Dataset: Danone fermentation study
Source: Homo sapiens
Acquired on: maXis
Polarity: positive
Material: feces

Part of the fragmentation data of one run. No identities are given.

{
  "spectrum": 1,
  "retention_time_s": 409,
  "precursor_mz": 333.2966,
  "mzs": [85.1001,89.0595,107.0722,128.9480,133.0854,149.0601,151.0954,162.1338,177.0849,183.2080,184.2164,223.0677,233.0785,254.2488,296.1167,331.1385,333.2990],
  "intensities": [17,100,5,5,22,23,90,4,3,9,4,4,3,3,4,4,38]
}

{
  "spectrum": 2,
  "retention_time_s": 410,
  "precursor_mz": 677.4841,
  "mzs": [163.0691,171.0748,273.1758,337.1044,338.1064,340.3362,359.1010,361.2553,365.1327,366.1432,402.1079,481.2754,497.3048,528.7148,582.3970,674.5285,675.4681,677.4827],
  "intensities": [1,2,1,8,2,1,2,1,13,3,1,1,2,1,1,2,2,100]
}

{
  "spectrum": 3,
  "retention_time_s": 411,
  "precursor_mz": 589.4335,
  "mzs": [91.0650,164.9311,270.3169,304.1465,328.3316,346.8653,367.2802,374.2293,379.7119,409.3479,419.7524,427.3531,516.0209,563.3461,586.4775,587.3529,587.4064,589.4287],
  "intensities": [2,1,2,1,1,1,1,1,2,2,1,2,1,1,1,2,3,100]
}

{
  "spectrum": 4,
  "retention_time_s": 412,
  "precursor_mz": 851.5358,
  "mzs": [89.0616,90.0652,168.0671,200.1131,254.9754,273.1793,317.9669,699.4105,805.5349,806.5352,808.0144,809.0322,847.5352,847.5775,848.6128,849.5626,849.6499,851.5311],
  "intensities": [8,5,5,5,5,9,5,5,11,9,12,5,5,8,11,9,8,100]
}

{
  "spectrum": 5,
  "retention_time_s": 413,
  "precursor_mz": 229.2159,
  "mzs": [83.0522,85.0888,89.0536,103.0734,121.0889,164.9348,189.1051,229.2176],
  "intensities": [6,8,9,8,8,8,7,100]
}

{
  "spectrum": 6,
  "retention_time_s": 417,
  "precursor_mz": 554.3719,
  "mzs": [87.0421,111.1156,117.0922,146.0820,158.9655,183.1280,226.1134,234.1777,343.3195,383.2808,485.2124,485.3554,487.2450,501.3928,514.7939,551.2998,552.4106,554.3721],
  "intensities": [7,4,4,5,3,4,3,4,4,5,3,4,4,4,6,4,8,100]
}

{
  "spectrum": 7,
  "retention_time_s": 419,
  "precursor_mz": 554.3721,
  "mzs": [87.0428,117.0881,131.0299,133.0604,155.0132,157.0646,244.1646,261.0669,337.1132,341.2985,353.2582,420.8925,472.9989,515.2986,549.5178,551.3875,551.6465,554.3710],
  "intensities": [3,7,3,3,3,4,9,4,6,4,4,5,4,4,4,4,10,100]
}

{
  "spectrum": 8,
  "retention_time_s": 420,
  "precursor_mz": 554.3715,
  "mzs": [81.0320,81.0707,89.0583,101.0990,103.0379,153.0400,186.9168,207.1761,209.1151,264.9409,359.2155,395.2323,515.3204,534.4481,551.3584,551.6173,552.8590,554.3710],
  "intensities": [4,5,5,5,4,4,4,4,4,6,5,4,5,5,5,6,6,100]
}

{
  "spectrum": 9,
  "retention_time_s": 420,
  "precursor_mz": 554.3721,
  "mzs": [90.9742,115.0639,164.9299,186.1177,257.2528,385.2192,403.2975,447.2657,458.3549,485.3804,506.7901,543.8807,551.3903,551.6371,551.7504,551.8854,552.3010,554.3724],
  "intensities": [3,3,3,6,3,3,3,3,3,4,4,3,5,5,6,3,4,100]
}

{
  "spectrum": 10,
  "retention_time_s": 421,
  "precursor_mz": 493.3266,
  "mzs": [80.9488,119.0831,151.0944,159.0776,177.1084,196.0332,217.0821,245.1572,283.1778,363.1712,405.3593,453.2744,473.3643,479.3383,479.3966,490.3561,491.0954,491.3288],
  "intensities": [40,60,47,69,58,42,61,47,45,68,44,52,55,71,100,50,47,85]
}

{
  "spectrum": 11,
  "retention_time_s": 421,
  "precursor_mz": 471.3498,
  "mzs": [133.0837,138.9059,149.1343,171.0987,185.1334,206.1322,239.0983,259.1506,264.9247,271.0971,287.0007,335.2285,383.3377,419.2933,425.3414,453.3345,454.3482,469.3485],
  "intensities": [19,21,20,22,18,24,18,19,18,33,20,21,29,19,29,100,47,24]
}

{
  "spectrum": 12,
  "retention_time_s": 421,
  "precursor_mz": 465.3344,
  "mzs": [85.0258,114.1025,149.0919,169.1013,175.1093,207.9930,215.1084,241.2007,383.1441,435.3203,444.3090,447.3428,462.3398,463.2179,463.2917,463.3329,463.7923,465.3294],
  "intensities": [4,5,4,5,4,8,5,4,5,4,5,5,7,8,9,8,6,100]
}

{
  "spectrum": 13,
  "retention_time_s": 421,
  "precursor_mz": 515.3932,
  "mzs": [81.0324,113.0979,134.1042,135.1151,161.0575,164.9339,169.0819,221.1423,233.0705,249.1236,341.2023,361.1784,383.2706,408.2346,471.3315,513.3470,513.3824,515.3911],
  "intensities": [6,8,6,5,7,7,7,5,6,5,7,5,7,5,6,13,6,100]
}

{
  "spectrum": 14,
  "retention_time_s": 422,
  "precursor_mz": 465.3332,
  "mzs": [90.9785,133.0844,139.1126,163.1134,183.0893,187.1203,257.2279,275.1263,297.1743,299.1430,301.0456,320.9425,337.1069,439.2160,442.7980,462.3289,463.2961,465.3367],
  "intensities": [4,5,4,5,4,4,4,4,7,4,4,5,4,5,4,7,13,100]
}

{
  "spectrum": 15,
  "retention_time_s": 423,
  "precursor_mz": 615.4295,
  "mzs": [120.9821,151.1051,161.0596,201.1581,227.1781,253.0471,293.1733,303.2031,306.9462,360.0479,468.3343,482.3375,485.0321,544.8309,562.1931,580.3483,613.4160,615.4220],
  "intensities": [7,7,7,7,7,7,8,8,8,8,8,7,7,8,10,7,40,100]
}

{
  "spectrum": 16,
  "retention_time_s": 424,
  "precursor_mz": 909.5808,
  "mzs": [87.0428,155.1101,244.1574,270.0021,366.9600,370.8826,424.2825,430.9166,465.3307,680.6531,745.4018,831.6395,863.5667,864.5888,870.4550,896.0474,907.6168,909.5760],
  "intensities": [4,4,4,3,4,3,4,4,5,3,4,5,16,5,3,4,4,100]
}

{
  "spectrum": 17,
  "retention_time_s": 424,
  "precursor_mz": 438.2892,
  "mzs": [89.0620,133.0808,171.1225,172.0990,191.1738,197.0888,205.1837,209.1572,223.1461,232.1317,250.9043,283.2650,376.3221,383.3900,399.2592,421.3362,436.2829,438.2877],
  "intensities": [11,5,10,6,6,6,5,6,5,7,5,5,5,5,5,9,14,100]
}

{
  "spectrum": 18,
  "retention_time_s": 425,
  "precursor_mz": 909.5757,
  "mzs": [215.0776,225.1106,233.0587,243.0597,365.1412,437.1799,501.3717,507.0097,511.2836,520.2860,583.0643,591.8835,625.3090,861.0522,863.5750,864.5788,907.5981,909.5729],
  "intensities": [5,7,4,5,9,4,4,5,5,5,5,5,5,5,11,12,6,100]
}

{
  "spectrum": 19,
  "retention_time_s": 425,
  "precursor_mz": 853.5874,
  "mzs": [199.1511,218.0466,226.9495,232.0132,244.9229,259.2393,289.1635,512.3413,541.3945,594.8307,712.9782,807.9812,809.0151,815.3448,849.5770,850.6549,851.5273,853.5830],
  "intensities": [4,5,5,4,4,4,4,4,4,4,4,4,6,5,8,5,8,100]
}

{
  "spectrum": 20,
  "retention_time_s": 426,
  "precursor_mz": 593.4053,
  "mzs": [130.0770,230.1650,262.9258,313.0623,337.1101,379.0067,393.3373,411.3627,487.0490,497.3832,589.4263,590.3310,590.3784,590.4327,591.3306,591.3835,591.4372,593.4033],
  "intensities": [5,5,7,5,9,8,7,19,5,5,10,7,11,88,6,20,28,100]
}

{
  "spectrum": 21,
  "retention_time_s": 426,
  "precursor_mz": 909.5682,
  "mzs": [226.9497,246.9322,369.2475,375.1807,422.2015,426.3325,485.1057,501.4984,508.3473,586.3127,624.9956,690.4733,778.1150,863.5966,864.5807,905.6383,907.6303,909.5796],
  "intensities": [13,5,5,4,4,5,5,4,6,4,4,4,4,7,12,7,8,100]
}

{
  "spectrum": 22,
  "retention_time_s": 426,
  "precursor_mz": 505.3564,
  "mzs": [136.0499,164.9272,174.1060,205.0726,221.1942,227.1392,377.1842,419.3262,427.3572,441.2938,450.8800,465.3359,479.3443,486.3394,502.3753,503.2848,503.3853,505.3500],
  "intensities": [6,8,6,7,7,8,10,7,8,6,6,6,12,6,37,8,29,100]
}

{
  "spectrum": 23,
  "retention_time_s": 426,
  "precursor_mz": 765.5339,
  "mzs": [118.1030,164.9215,178.1118,207.1238,226.9492,337.0992,338.1061,414.8680,449.3092,450.3117,467.3141,509.3192,631.4090,761.5458,761.5927,762.5200,763.5370,765.5354],
  "intensities": [1,2,1,1,2,2,1,2,13,5,2,1,2,3,4,1,1,100]
}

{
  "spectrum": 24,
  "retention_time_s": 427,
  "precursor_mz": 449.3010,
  "mzs": [128.9513,143.0891,149.1308,187.1282,207.2087,239.0985,267.2004,271.1684,273.2579,283.0239,333.2030,394.3515,397.3404,411.3640,431.3640,435.3784,447.2971,449.3031],
  "intensities": [4,4,7,3,3,4,6,4,3,3,4,5,3,7,3,3,13,100]
}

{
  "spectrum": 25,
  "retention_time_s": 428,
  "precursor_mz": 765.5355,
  "mzs": [133.0825,187.1018,223.1360,226.9490,308.2706,322.2648,335.6845,340.2943,362.9325,449.2389,449.3033,450.2603,450.3096,559.3115,744.5861,763.4633,763.5366,765.5311],
  "intensities": [5,5,3,4,4,3,4,3,3,6,16,5,12,4,4,5,3,100]
}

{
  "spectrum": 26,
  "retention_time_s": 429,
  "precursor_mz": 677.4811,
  "mzs": [83.0839,89.0568,226.9498,274.1403,337.1012,338.0892,338.1124,358.8079,365.1345,366.1422,553.3182,614.4325,647.2761,660.9282,674.5183,675.4178,675.4484,677.4828],
  "intensities": [1,1,1,1,5,1,1,1,10,3,1,1,1,1,1,1,1,100]
}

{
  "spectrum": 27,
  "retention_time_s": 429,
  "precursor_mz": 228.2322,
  "mzs": [83.0804,90.9794,97.1070,130.0783,226.0834,228.2300],
  "intensities": [3,13,6,4,4,100]
}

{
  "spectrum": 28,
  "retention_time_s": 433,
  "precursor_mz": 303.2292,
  "mzs": [83.0846,89.0224,91.0556,111.0801,111.1169,175.1122,287.2248,301.2654,303.2332],
  "intensities": [8,9,9,7,5,9,4,5,100]
}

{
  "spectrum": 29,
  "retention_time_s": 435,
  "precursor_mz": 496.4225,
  "mzs": [89.0582,90.9793,109.0639,133.0800,198.9560,226.9532,247.1817,252.2434,277.2111,295.2295,333.2507,429.3375,454.3957,475.3472,479.3906,493.3354,494.3591,496.4286],
  "intensities": [56,30,33,30,29,70,36,30,30,31,30,34,44,33,53,69,100,63]
}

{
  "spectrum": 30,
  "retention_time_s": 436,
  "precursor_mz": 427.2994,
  "mzs": [117.0909,133.1003,139.0742,151.1039,186.8887,189.0879,189.1522,200.1215,226.9365,246.0616,246.8634,273.1647,313.2498,341.1935,365.1411,393.3081,425.3253,427.3054],
  "intensities": [5,5,4,5,4,3,6,6,8,7,4,6,5,5,5,4,14,100]
}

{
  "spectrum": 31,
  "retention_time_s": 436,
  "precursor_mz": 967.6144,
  "mzs": [87.0441,120.9935,200.1333,301.2207,323.1181,362.9281,395.2838,431.0700,705.4990,772.6487,921.6206,922.6163,963.5724,963.6273,963.6862,964.6653,965.6406,967.6198],
  "intensities": [5,4,4,4,3,4,4,4,5,4,5,5,4,5,5,4,5,100]
}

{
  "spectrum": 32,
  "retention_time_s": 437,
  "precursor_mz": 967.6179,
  "mzs": [90.9755,226.9499,246.8696,421.3390,513.0197,588.3794,716.7253,718.6600,810.1875,844.5830,893.6232,900.5554,921.6340,923.6232,952.8671,963.6667,964.6656,967.6235],
  "intensities": [3,5,6,3,5,3,4,4,4,3,3,3,7,4,3,7,5,100]
}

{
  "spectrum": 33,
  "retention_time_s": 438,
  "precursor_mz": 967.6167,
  "mzs": [161.0952,183.1381,186.9159,277.9655,312.8689,414.3813,435.1992,495.2916,500.8664,557.3719,612.7808,657.4355,765.3195,880.7272,921.6209,922.6356,963.6621,967.6275],
  "intensities": [4,4,4,5,4,4,7,4,5,6,5,4,4,5,12,7,7,100]
}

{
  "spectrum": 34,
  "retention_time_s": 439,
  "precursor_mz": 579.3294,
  "mzs": [152.9928,162.9783,180.9906,188.9910,198.9984,219.0076,234.9980,237.0554,244.9865,262.9955,293.1210,319.0777,375.1131,393.1232,449.1906,505.2562,523.2739,579.3345],
  "intensities": [21,15,75,17,14,14,45,15,27,100,33,14,15,16,64,31,25,83]
}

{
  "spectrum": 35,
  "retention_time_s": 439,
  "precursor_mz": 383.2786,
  "mzs": [84.0699,101.0615,143.0870,145.0958,164.9273,175.1438,181.1222,204.9132,231.0764,271.2427,298.2585,363.3185,366.3372,381.1328,381.2263,381.2549,381.3250,383.2777],
  "intensities": [5,6,10,9,5,8,4,5,7,5,5,5,5,8,6,6,6,100]
}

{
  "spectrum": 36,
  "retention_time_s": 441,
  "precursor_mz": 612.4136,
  "mzs": [121.0987,200.9573,226.9504,273.1912,302.2056,310.1571,314.2091,344.1298,353.3176,392.8137,429.3929,445.3058,495.0060,608.8730,609.2715,609.4017,609.8554,612.4177],
  "intensities": [6,8,11,6,8,7,7,9,8,8,12,7,9,7,7,16,12,100]
}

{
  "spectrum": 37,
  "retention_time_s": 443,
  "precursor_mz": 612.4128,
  "mzs": [117.0897,175.1279,186.1267,233.1857,244.1609,291.2270,302.2044,337.1060,601.4476,609.3283,609.4036,609.8455,609.9181,610.3834,610.4290,610.4703,610.6230,612.4150],
  "intensities": [4,2,9,2,2,2,2,3,3,2,3,2,3,2,3,2,2,100]
}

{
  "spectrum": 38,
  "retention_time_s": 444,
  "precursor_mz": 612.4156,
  "mzs": [117.0957,121.0967,135.1066,158.1321,186.1211,215.1432,218.9246,226.9572,233.1801,271.1511,430.3724,563.3718,594.8091,609.3192,609.4044,609.9530,610.3682,612.4152],
  "intensities": [4,2,2,2,2,2,2,2,2,2,2,2,2,2,3,2,3,100]
}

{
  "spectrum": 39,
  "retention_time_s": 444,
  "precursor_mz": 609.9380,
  "mzs": [99.0783,120.9631,215.1181,223.1402,245.1389,255.1341,273.1421,311.2195,327.2172,360.2585,441.8780,450.3581,483.9670,546.0248,547.3625,562.0290,607.4172,608.3885],
  "intensities": [34,44,55,36,33,44,62,33,32,32,37,32,33,33,37,48,100,59]
}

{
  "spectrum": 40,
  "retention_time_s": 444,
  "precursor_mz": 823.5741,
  "mzs": [81.0723,158.9606,221.1724,226.9547,306.1128,337.1179,338.1098,365.1419,368.8414,440.9428,579.2714,743.0118,752.4752,819.6300,820.5958,821.5452,821.8928,823.5797],
  "intensities": [5,5,5,9,5,9,7,6,6,6,5,5,6,5,9,10,5,100]
}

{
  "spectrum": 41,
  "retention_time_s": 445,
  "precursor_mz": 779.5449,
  "mzs": [171.1179,176.9866,226.9226,226.9498,293.1659,299.1586,312.8361,338.1111,343.1856,487.3393,587.6993,633.1858,704.4171,708.3436,719.4690,741.1675,776.5276,779.5488],
  "intensities": [6,6,6,14,6,8,6,9,8,7,8,6,7,6,7,8,9,100]
}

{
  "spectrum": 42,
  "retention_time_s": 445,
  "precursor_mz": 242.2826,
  "mzs": [85.1057,90.9801,113.0650,123.0809,169.0828,181.0776,182.1637,242.2819],
  "intensities": [7,6,5,7,6,4,5,100]
}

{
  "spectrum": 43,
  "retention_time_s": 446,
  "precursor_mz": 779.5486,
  "mzs": [127.0760,133.1039,140.0111,158.9661,233.2205,265.1518,335.2214,338.1158,366.1385,490.9621,656.4533,759.5096,762.5007,776.5553,777.4365,777.5163,777.5651,779.5460],
  "intensities": [5,4,4,4,4,4,5,5,4,4,4,4,4,5,5,7,5,100]
}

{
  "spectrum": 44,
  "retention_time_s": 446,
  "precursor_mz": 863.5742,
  "mzs": [204.9250,226.9521,253.1364,391.1751,476.3357,493.3391,521.7842,546.3954,595.2907,611.1048,717.4848,759.5312,817.5860,818.5449,859.6160,861.4917,861.5643,863.5660],
  "intensities": [9,10,9,11,10,9,13,12,10,9,13,13,16,13,11,10,16,100]
}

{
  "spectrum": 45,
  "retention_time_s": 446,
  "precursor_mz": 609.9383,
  "mzs": [87.0452,99.0770,164.9109,175.1293,200.9551,216.1328,226.9536,273.1833,294.2591,331.2290,331.7365,337.1101,357.7663,405.9146,572.9189,578.4886,607.4163,607.4679],
  "intensities": [48,74,52,94,65,54,59,50,59,67,68,96,52,52,59,59,100,80]
}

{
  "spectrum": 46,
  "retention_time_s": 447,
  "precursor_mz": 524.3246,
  "mzs": [87.0446,132.9684,167.9823,180.0741,193.1251,203.1332,218.1958,258.1662,360.8082,435.2366,451.5514,472.4434,482.3730,482.9920,521.3156,521.3577,522.6053,524.3271],
  "intensities": [6,10,5,5,5,13,7,6,5,5,5,5,5,5,15,9,10,100]
}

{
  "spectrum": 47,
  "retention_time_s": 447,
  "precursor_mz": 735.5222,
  "mzs": [133.0869,195.1467,200.9508,202.0779,277.1544,283.8624,285.8783,363.9168,418.1945,504.3099,556.4635,620.6989,634.8859,651.4099,696.1037,733.4386,733.4968,735.5180],
  "intensities": [4,4,4,4,4,4,4,5,4,4,7,4,4,4,4,7,7,100]
}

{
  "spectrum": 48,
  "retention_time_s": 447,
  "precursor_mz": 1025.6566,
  "mzs": [185.1691,211.1045,236.0701,251.1299,270.9734,304.2311,353.0786,437.8582,564.9132,647.3392,773.2128,774.6473,777.0402,930.8052,979.6541,980.6501,1022.7377,1025.6530],
  "intensities": [4,6,4,4,4,3,4,3,4,3,4,5,4,4,6,7,6,100]
}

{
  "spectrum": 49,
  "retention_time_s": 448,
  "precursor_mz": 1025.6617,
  "mzs": [87.0419,241.1035,257.0564,274.9481,275.1164,337.1074,434.9532,517.3087,533.2545,587.2621,841.6249,921.4799,953.7289,979.6583,980.6505,1008.8658,1021.7157,1025.6577],
  "intensities": [3,6,4,3,3,3,4,4,3,3,4,3,4,6,6,3,4,100]
}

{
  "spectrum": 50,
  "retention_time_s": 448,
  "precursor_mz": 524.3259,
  "mzs": [87.0425,186.9155,200.1192,229.1412,247.0930,251.1309,266.8841,337.1058,369.9774,383.2590,432.6734,441.2389,461.3246,463.2595,475.8710,522.3510,522.5392,524.3307],
  "intensities": [10,10,9,8,7,9,10,9,7,7,8,7,10,10,17,12,11,100]
}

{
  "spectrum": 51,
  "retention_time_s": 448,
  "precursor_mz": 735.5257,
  "mzs": [158.9631,216.9230,218.9155,226.9601,244.2340,267.1748,278.1856,406.0098,529.7340,567.1094,625.3853,653.0411,687.4323,690.4441,705.9086,733.5414,733.8405,735.5239],
  "intensities": [10,15,9,14,10,13,9,11,8,8,8,9,8,14,8,14,8,100]
}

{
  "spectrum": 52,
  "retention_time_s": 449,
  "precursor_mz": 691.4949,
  "mzs": [155.1050,214.1159,226.9469,279.1565,317.1501,322.8806,329.8416,337.0985,402.2524,485.9132,488.8703,528.4122,574.7969,688.5811,689.4103,689.4665,689.5367,691.4974],
  "intensities": [3,3,6,3,3,3,3,4,3,3,3,3,3,4,4,4,3,100]
}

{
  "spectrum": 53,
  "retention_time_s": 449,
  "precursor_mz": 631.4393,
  "mzs": [226.9467,231.1826,283.2642,288.8637,303.1295,309.3323,341.2857,392.3684,443.3669,527.2761,571.4482,587.4327,588.8740,589.3412,589.3758,628.4213,629.4369,631.4407],
  "intensities": [8,7,7,6,8,8,7,7,6,10,6,6,7,8,6,9,23,100]
}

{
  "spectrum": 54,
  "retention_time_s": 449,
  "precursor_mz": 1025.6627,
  "mzs": [87.0446,226.9477,365.1367,411.8719,467.3443,477.1727,490.2863,579.3906,625.3896,684.7552,730.9422,751.1381,979.5826,979.6687,981.6721,1021.7187,1023.7294,1025.6547],
  "intensities": [5,7,5,5,8,5,4,6,5,7,6,5,6,5,6,6,10,100]
}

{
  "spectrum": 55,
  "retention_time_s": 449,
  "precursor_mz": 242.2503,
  "mzs": [85.1010,105.0323,192.8744,226.1106],
  "intensities": [88,100,88,92]
}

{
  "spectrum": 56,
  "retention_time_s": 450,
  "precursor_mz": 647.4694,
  "mzs": [117.0915,128.0657,177.1139,226.9508,302.0285,311.0174,322.2377,337.0538,337.1035,338.1115,380.2478,456.1092,542.3512,612.4074,613.8453,626.2847,645.4437,647.4697],
  "intensities": [4,4,9,5,4,5,4,5,100,7,4,4,4,8,5,4,6,87]
}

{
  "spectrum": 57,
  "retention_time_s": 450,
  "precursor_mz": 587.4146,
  "mzs": [90.9749,99.0723,117.0919,128.9552,133.0843,141.0157,234.1770,241.2030,249.1677,273.9001,303.1603,317.1290,319.1661,542.8958,584.4066,585.3784,585.4344,587.4124],
  "intensities": [4,4,6,4,9,5,4,3,4,4,4,4,4,4,4,9,9,100]
}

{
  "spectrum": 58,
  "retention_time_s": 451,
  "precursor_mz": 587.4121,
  "mzs": [91.9789,115.0785,142.9003,147.9946,215.1264,227.1618,246.0807,248.9827,395.2623,425.3017,444.1468,476.3105,522.3936,526.8527,584.4008,584.8837,585.4177,587.4133],
  "intensities": [5,6,5,5,5,8,8,6,5,5,5,5,5,6,7,7,16,100]
}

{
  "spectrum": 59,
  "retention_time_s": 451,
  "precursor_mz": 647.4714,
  "mzs": [89.0638,186.9172,216.9215,269.1186,282.2348,305.1476,322.8823,337.1035,338.1046,359.2376,444.8696,505.2864,530.9615,563.8783,593.9171,621.4172,645.5148,645.5974],
  "intensities": [12,9,6,7,7,7,6,100,14,8,12,8,6,7,6,7,7,7]
}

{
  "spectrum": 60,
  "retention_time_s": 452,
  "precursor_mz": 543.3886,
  "mzs": [99.0411,119.0825,130.0901,149.1337,154.0782,200.9527,213.9391,313.2673,322.8886,341.1220,384.2661,389.3549,471.2854,472.3489,479.0734,507.5009,541.4134,543.3871],
  "intensities": [4,6,5,7,3,5,5,4,3,5,4,4,5,4,3,4,7,100]
}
